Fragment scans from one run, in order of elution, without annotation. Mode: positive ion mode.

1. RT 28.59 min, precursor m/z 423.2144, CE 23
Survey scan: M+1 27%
strong (>30%): 423.214
medium (5-30%): 64.078 69.062 134.867 202.089 221.062 287.956

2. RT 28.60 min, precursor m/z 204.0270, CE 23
strong (>30%): 204.027
medium (5-30%): 133.169 188.123

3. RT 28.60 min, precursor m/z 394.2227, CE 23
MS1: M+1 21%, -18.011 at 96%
strong (>30%): 58.921 197.840 210.158 339.290

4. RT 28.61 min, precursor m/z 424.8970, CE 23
strong (>30%): 91.998 135.015 193.911 376.929

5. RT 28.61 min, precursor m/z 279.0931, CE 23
strong (>30%): 279.093
medium (5-30%): 100.937 103.004 211.264 220.853 220.970

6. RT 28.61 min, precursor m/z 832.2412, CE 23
strong (>30%): 355.070
medium (5-30%): 221.085 239.095 281.051 299.062 415.038 429.090

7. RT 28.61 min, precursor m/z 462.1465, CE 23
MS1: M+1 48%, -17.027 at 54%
strong (>30%): 52.188 59.697 71.502 72.473 81.419 94.380 114.227 147.980 169.458 173.716 222.691 375.987 428.033

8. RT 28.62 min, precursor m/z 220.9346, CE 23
strong (>30%): 90.977
medium (5-30%): 60.890 165.055

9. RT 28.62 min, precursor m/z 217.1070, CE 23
strong (>30%): 202.066 217.107
medium (5-30%): 70.089 122.120 155.070

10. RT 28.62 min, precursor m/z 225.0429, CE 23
strong (>30%): 91.879 107.138 202.066 220.068 225.043

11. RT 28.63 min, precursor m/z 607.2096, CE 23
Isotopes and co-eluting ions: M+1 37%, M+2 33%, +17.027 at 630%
strong (>30%): 65.930 81.065 88.978 108.961 182.112 183.815 202.089 225.164 280.081 317.730

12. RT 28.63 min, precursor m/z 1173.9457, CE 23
strong (>30%): 184.151 202.089 213.990 360.917 463.478 483.569 744.278 921.922 1164.688

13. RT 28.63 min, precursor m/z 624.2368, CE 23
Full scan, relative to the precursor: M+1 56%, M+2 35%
strong (>30%): 117.105 178.197 183.952 190.068 344.276 472.965 578.140 598.193

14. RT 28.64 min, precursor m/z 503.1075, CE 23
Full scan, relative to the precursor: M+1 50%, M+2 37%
strong (>30%): 281.051 299.061 415.037
medium (5-30%): 70.035 87.911 208.125 276.279 299.726 341.016 402.471

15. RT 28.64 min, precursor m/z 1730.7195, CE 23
strong (>30%): 164.112 202.089 209.462 232.263 438.547 679.361 696.242 1446.013

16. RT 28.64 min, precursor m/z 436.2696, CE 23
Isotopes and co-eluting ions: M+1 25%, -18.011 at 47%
strong (>30%): 166.913 202.089 250.175

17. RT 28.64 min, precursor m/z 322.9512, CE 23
strong (>30%): 50.479 50.872 66.248 92.327 110.127 124.774 146.571 256.587 298.629

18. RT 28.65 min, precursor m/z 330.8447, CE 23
strong (>30%): 57.950 68.036 114.114 281.914

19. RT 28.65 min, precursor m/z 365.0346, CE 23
strong (>30%): 51.951 71.079 126.826 235.076

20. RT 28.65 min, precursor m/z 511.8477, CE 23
strong (>30%): 55.292 55.784 56.260 61.664 65.036 66.603 93.937 95.896 103.178 217.329 260.381

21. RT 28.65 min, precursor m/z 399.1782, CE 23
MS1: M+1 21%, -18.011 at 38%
strong (>30%): 399.177
weak (<5%): 61.043 71.031 142.903 165.960 187.146 224.993 242.899 348.704 391.440

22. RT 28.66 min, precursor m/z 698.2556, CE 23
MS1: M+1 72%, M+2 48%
strong (>30%): 82.961 143.842 182.076 254.005 295.103 366.442 369.121 503.265 582.417

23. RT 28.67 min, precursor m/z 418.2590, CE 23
strong (>30%): 51.915 66.505 77.707 113.243 139.596 287.527 394.141

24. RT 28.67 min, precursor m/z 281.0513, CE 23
strong (>30%): 55.025 98.119 102.060 121.915 147.919 168.218 281.050

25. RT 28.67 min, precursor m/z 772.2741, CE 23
strong (>30%): 115.135 165.942 175.840 180.231 202.089 225.943 286.181 304.889 343.693 507.521 609.454 623.441 676.911

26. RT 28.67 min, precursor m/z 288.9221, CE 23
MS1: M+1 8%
strong (>30%): 52.005 90.977 220.935

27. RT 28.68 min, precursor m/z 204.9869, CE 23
strong (>30%): 88.978 204.987
medium (5-30%): 47.912 202.089

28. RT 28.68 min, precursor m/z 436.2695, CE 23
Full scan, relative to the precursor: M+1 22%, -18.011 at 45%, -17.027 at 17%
strong (>30%): 61.677 67.929 69.511 107.716 115.214 125.264 238.583 265.205 401.240

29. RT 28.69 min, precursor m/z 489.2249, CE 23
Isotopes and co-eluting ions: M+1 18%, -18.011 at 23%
strong (>30%): 489.226
medium (5-30%): 93.130 103.896 183.955 202.089 255.998 430.801

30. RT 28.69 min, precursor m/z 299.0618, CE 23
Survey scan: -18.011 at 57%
strong (>30%): 54.013 91.867 93.957 109.894 160.136 202.066 299.063

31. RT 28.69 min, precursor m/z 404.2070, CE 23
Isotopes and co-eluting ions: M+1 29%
strong (>30%): 56.476 56.527 63.853 73.468 192.707 208.804 287.737 398.884

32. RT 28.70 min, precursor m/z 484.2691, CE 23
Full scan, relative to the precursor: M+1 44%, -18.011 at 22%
strong (>30%): 54.083 174.167 284.737 407.693

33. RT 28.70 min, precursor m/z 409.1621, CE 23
strong (>30%): 104.003 204.761 232.228 285.982 302.835 394.678 409.163

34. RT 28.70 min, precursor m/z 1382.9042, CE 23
strong (>30%): 182.546 202.089 407.062 1217.871

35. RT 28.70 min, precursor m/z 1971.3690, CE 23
strong (>30%): 202.089 290.169 292.994 324.800 504.263 785.953 882.186 1237.606 1678.714 1839.687

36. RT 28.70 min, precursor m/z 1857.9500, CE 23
strong (>30%): 197.499 202.089 376.987 395.315 588.309 1055.377 1064.046

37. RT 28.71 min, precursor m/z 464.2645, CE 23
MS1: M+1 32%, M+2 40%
strong (>30%): 145.742 151.540 151.547 164.472 166.527 172.328 408.679

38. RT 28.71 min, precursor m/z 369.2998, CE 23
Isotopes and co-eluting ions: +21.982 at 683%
strong (>30%): 68.332 76.539 93.158 129.393 141.168 150.391 231.880 320.585 332.650 369.300

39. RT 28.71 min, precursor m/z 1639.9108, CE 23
strong (>30%): 161.755 163.880 202.089 335.183 761.452

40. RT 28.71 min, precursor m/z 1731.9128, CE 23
strong (>30%): 151.166 154.059 202.066 243.280 312.810 317.715 465.942 467.545 990.381 1008.919 1249.785 1711.072

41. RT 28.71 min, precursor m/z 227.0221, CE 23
strong (>30%): 58.967 62.077 164.992

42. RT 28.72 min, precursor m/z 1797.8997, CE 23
strong (>30%): 202.089 498.775 1657.280

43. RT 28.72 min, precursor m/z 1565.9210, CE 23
strong (>30%): 158.863 207.087 221.355 283.653 308.767 320.888 370.540 412.599 552.017 926.496 1126.992 1304.703

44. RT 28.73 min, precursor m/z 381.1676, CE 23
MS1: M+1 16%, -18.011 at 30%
strong (>30%): 381.167
medium (5-30%): 50.929 52.056 88.036 122.114 172.190 272.846 309.262

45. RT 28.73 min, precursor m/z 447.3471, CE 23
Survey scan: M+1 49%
strong (>30%): 72.946 85.092 120.040 143.925 213.211 429.145

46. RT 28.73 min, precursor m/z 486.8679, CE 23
strong (>30%): 56.086 143.909 242.058 343.395 427.654 446.754

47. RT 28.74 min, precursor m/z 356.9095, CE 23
strong (>30%): 203.085
medium (5-30%): 95.869 165.005 166.143 239.725 287.006

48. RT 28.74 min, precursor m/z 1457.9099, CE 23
strong (>30%): 199.969 202.089 249.068 278.202 654.362 687.338 789.726 1128.841

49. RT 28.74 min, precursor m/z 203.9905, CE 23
strong (>30%): 203.991
medium (5-30%): 82.979 181.825 193.843

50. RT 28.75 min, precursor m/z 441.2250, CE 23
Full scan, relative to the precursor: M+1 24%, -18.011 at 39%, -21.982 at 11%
strong (>30%): 441.224
medium (5-30%): 202.066
weak (<5%): 147.031 154.203 193.897 269.879 289.349 439.400

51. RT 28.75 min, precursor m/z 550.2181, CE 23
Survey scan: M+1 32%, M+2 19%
strong (>30%): 85.942 175.220 202.066 528.112

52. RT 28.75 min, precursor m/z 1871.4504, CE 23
strong (>30%): 157.486 202.089 214.445 227.651 249.870 315.503 368.045 1300.032

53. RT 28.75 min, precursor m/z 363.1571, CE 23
strong (>30%): 363.157
medium (5-30%): 69.050 75.059 209.135 209.931 216.959 233.055 234.939

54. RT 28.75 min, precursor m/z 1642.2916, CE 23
strong (>30%): 202.089 215.282 269.328 445.236 545.045 577.143 793.522 1106.250

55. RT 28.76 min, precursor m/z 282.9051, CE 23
strong (>30%): 52.826 57.295 65.221 82.085 89.528 91.716 99.224 101.634 108.739 143.609 153.756

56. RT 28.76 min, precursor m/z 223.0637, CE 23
strong (>30%): 223.063
medium (5-30%): 51.996 59.078 177.127

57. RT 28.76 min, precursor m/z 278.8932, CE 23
strong (>30%): 80.880 123.864 141.180 221.992

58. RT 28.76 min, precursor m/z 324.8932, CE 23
strong (>30%): 68.997 96.102 97.864 113.870 272.697

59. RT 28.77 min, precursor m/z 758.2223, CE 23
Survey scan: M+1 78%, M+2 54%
strong (>30%): 299.062 355.070 359.029 415.036 429.089 503.107
medium (5-30%): 80.948 149.045 167.056 221.085 225.043 239.095 281.051 295.104 341.019 758.221
weak (<5%): 107.967 287.294 294.045 358.745 383.292 414.193

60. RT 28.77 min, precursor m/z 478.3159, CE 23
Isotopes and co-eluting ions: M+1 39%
strong (>30%): 57.054 58.003 126.913 127.863 196.039 202.066 341.118 452.903

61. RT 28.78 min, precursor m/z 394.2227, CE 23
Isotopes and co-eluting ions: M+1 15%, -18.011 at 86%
strong (>30%): 96.887 111.876 196.128 202.066 295.329

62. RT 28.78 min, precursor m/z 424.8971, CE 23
strong (>30%): 73.936 133.147 294.949 359.266

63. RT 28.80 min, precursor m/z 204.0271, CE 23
strong (>30%): 204.027
medium (5-30%): 60.895 88.978 173.979

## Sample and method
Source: Homo sapiens
Acquired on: Thermo Orbitrap Exploris 240
Strain: HFF-hTERT fibroblasts
Treatment: mock infection
Material: cultured fibroblast cells
Time: 24 hours post infection
This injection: sample source: Primary human fibroblast cells (HFF); infection status: Uninfected
Project: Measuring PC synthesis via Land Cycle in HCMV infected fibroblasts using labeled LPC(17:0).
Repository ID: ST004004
